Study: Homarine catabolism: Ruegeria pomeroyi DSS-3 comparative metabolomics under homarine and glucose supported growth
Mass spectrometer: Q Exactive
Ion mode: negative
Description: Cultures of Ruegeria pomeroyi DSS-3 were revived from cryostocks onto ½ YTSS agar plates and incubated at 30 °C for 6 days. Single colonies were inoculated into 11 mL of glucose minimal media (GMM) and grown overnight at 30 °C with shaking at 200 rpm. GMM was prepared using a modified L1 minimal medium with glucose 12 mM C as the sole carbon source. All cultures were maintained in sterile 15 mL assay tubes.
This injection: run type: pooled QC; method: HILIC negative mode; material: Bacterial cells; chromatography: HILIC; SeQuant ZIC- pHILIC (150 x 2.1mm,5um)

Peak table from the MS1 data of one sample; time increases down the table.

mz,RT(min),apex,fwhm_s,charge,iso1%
185.0824,3.05,6.7e4,13,-,-
164.0457,3.05,6.5e4,14,-,-
133.0397,3.05,6.3e4,47,-,-
138.0299,3.05,5.8e4,8,-,-
85.0395,3.05,5.3e4,14,-,-
110.0236,3.05,3.9e4,6,-,-
61.0163,3.10,1.3e5,9,-,-
226.9046,3.10,4.9e4,30,-,-
214.0811,3.12,1.3e5,15,-,-
136.9903,3.15,5.8e4,15,-,-
87.0187,3.16,4.2e4,14,-,-
82.0398,3.18,3.9e5,9,-,-
61.0169,3.18,1.7e5,8,-,-
248.0798,3.18,4.7e4,49,-,-
126.0297,3.18,4.2e4,9,-,-
135.9699,3.21,3.9e4,10,-,-
114.9331,3.23,4.3e4,8,-,-
123.9504,3.24,4.1e4,69,-,-
61.0041,3.27,5.8e4,19,-,-
61.0138,3.29,6.1e4,9,-,-
84.0272,3.29,5.5e4,11,-,-
76.0109,3.31,6.2e4,28,-,-
187.0617,3.31,4.8e4,22,-,-
69.0082,3.38,6.3e4,24,-,-
283.6374,3.38,4.5e4,269,-,-
190.0726,3.38,4.5e4,10,-,-
206.0465,3.38,4.3e4,28,-,-
185.0822,3.38,4.2e4,11,-,-
61.0167,3.40,9.2e4,7,-,-
116.0242,3.40,4.5e4,6,-,-
110.0429,3.40,4.3e4,10,-,-
169.0690,3.42,9.1e4,14,-,-
188.0925,3.42,4.6e4,14,-,-
208.9341,3.43,4.3e4,18,-,-
61.0011,3.45,1.6e5,7,-,-
148.1121,3.45,3.8e4,7,-,-
114.9336,3.48,3.8e4,13,-,-
100.9449,3.50,1.7e5,37,-,-
473.2825,3.51,1.4e5,70,-,-
121.0508,3.53,2.4e5,4,-,-
